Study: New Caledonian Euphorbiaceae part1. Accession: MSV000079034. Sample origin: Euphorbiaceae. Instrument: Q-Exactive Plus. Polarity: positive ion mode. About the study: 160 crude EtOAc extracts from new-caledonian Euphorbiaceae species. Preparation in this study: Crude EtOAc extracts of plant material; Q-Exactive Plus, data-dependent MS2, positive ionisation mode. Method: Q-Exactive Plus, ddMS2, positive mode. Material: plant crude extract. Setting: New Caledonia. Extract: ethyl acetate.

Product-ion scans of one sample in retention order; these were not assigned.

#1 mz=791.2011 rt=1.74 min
63.9491 16
63.9529 13
245.0421 100
246.0447 7
407.0956 37
408.0953 4

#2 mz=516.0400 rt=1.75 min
65.0924 7
65.0961 19
150.9508 6
161.9612 4
191.9538 100
196.9563 6
201.0549 17
204.9615 7
209.9649 21
217.9689 5
305.0791 4
335.9927 29
349.0002 5

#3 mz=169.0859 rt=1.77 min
67.0548 11
79.0547 36
81.0704 43
83.0860 11
95.0859 94
97.0651 27
97.1016 16
105.0701 22
107.0858 13
109.0285 9
109.0650 13
113.0598 10
123.0805 100
125.0598 55
125.0961 11
141.0546 10
151.0753 27
169.0860 58

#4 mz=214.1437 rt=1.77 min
62.0607 7
83.0862 6
88.0762 11
95.0859 5
124.1123 9
196.1332 100
197.1368 8
214.1437 57

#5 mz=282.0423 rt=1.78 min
197.0262 6
199.0050 11
200.2016 4
241.0154 100
251.1258 5
259.0261 50

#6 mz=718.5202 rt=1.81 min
205.0473 1
222.0098 1
222.1763 1
280.0516 1
718.5196 100

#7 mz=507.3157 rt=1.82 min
205.0473 2
377.2032 3
379.2674 22
380.2715 4
490.2913 2
507.3154 100

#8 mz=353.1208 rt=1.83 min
89.8777 3
113.0608 4
114.0919 4
134.0686 3
169.2175 3
191.0694 4
335.1852 4
353.1205 100

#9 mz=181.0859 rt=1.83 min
57.0342 100
67.0549 7
79.0547 11
81.0703 26
84.9601 10
93.0702 20
107.0857 13
119.0854 6
121.1013 68
135.0803 5
135.1167 18
145.1011 11
152.9508 6
157.0104 5
163.0753 16
163.1115 15
181.0858 18

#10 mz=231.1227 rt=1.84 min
55.0549 15
57.0342 15
69.0704 14
83.0859 100
84.0892 6
93.0702 5
95.0858 4
111.0806 40
129.0910 5
139.0753 7
157.0858 18
175.0963 18
231.1221 6

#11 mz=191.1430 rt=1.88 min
69.0341 7
69.0705 4
83.0496 5
95.0859 3
107.0858 15
121.0648 3
121.1013 9
131.0855 4
133.1012 8
135.0804 6
135.1169 4
145.1012 3
147.1168 4
149.0962 3
149.1325 5
163.1480 3
173.1324 11
191.1429 100

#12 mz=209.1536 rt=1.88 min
69.0705 20
83.0496 26
93.0703 17
95.0859 33
107.0858 52
109.1015 26
121.1013 50
125.0961 18
133.1012 33
135.1168 100
149.1325 34
151.1117 81
153.0909 27
163.1479 26
173.1323 24
191.1429 52
203.9383 27
209.1532 30

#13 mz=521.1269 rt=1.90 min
50.9727 5
65.0156 38
89.0600 100
131.0504 7
133.0859 15
169.0472 8
173.9927 9
191.0311 10
191.9539 11
192.0028 10
192.0390 7
206.0546 13
207.0623 10
272.1476 7
337.0537 7
389.1132 7
521.1262 59

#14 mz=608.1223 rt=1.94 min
153.0181 98
154.0214 5
175.0000 32
192.0027 37
193.0100 13
307.0428 8
319.0422 34
337.0528 29
353.0480 25
461.0676 4
489.0638 100
490.0673 14
505.0568 10
547.1057 45
548.1100 11
608.1229 51

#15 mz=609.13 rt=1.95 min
153.0182 100
154.0214 7
174.9998 35
192.0030 31
193.0092 6
319.0420 23
320.0458 4
337.0531 32
353.0480 19
354.0521 4
489.0643 73
490.0679 30
547.1058 40
548.1073 15
609.1218 17

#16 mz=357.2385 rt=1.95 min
85.0653 25
96.0812 10
113.0599 16
114.0916 100
132.1019 11
190.1227 6
208.1332 20
227.1753 7
228.1594 24
245.1859 7

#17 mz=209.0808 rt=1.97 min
71.0133 7
71.0497 4
83.0496 7
93.0703 9
97.0287 12
109.0650 6
111.0807 10
123.0805 6
125.0234 7
125.0961 4
135.0803 6
137.0596 10
139.0753 16
151.1118 5
163.0753 4
181.0857 5
203.9382 6
209.0807 100

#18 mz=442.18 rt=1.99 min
63.8873 3
63.8907 22
171.0232 10
295.1153 66
296.1174 15
347.0948 22
348.0980 6
442.1767 100

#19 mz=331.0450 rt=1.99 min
271.0236 14
299.0186 100
300.0225 13
316.0213 51
317.0247 5
331.0448 56

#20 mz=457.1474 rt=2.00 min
60.0660 6
64.0029 100
98.0320 7
98.9757 9
114.0914 71
132.1020 7
153.0185 35
158.9966 11
177.0076 7
219.0168 11
228.1593 32
237.0291 15
245.0974 16
245.1866 8
311.0757 9

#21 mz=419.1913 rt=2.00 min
57.0342 6
71.0497 43
75.0446 5
83.0496 13
85.0289 100
127.0389 5
129.0548 19

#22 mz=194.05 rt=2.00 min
133.0284 91
134.0316 14
137.0596 16
145.0284 5
149.0596 12
165.0546 19
166.0581 4
177.0546 6
178.0260 39
179.0294 7
194.0527 100

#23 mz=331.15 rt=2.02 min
137.0595 6
151.0752 6
271.0234 15
299.0184 100
300.0225 16
316.0211 53
317.0246 7

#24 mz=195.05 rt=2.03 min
90.9481 8
117.0337 11
118.9250 10
133.0285 32
134.0318 90
135.0337 10
136.9355 6
138.0631 16
145.0284 90
146.0319 7
149.0598 13
150.0631 13
163.0391 10
166.0580 21
177.0546 100
178.0578 8
179.0295 42
180.0309 7

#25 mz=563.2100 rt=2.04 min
63.8912 38
87.0445 2
89.0600 19
133.0858 3
208.1337 2
229.8840 2
353.0495 3
355.0634 54
356.0626 3
531.5638 2
563.2102 100

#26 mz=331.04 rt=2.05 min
137.0598 9
151.0754 8
271.0233 15
299.0185 100
300.0222 13
316.0213 53
317.0252 4
331.0447 58

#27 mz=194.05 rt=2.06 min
133.0284 88
134.0317 14
137.0596 17
145.0283 6
149.0596 11
165.0546 19
177.0546 7
178.0260 38
179.0293 7
194.0528 100

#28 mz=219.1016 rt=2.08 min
129.0698 13
131.0855 27
141.0699 14
157.0648 19
158.0723 7
159.0804 29
169.0645 12
170.0722 6
174.0674 44
175.0749 16
186.0675 11
189.0909 100
190.0944 8
191.1064 7
201.0909 38
202.0941 4
219.1015 52

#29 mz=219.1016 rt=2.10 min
129.0699 15
131.0855 30
141.0697 20
157.0647 19
158.0720 9
159.0804 29
160.0836 7
169.0645 14
170.0713 7
174.0673 51
175.0733 19
186.0673 12
189.0908 100
190.0942 29
191.1076 6
201.0908 39
202.0942 12
219.1013 39

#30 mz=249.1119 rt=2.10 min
63.9588 33
91.0547 9
93.0703 10
107.0858 9
129.0698 25
131.0853 34
143.0856 12
157.0647 14
159.0804 58
161.0960 28
171.0799 16
187.0754 41
188.0813 10
189.0911 32
204.0780 31
216.0779 9
231.1012 22
249.1118 100
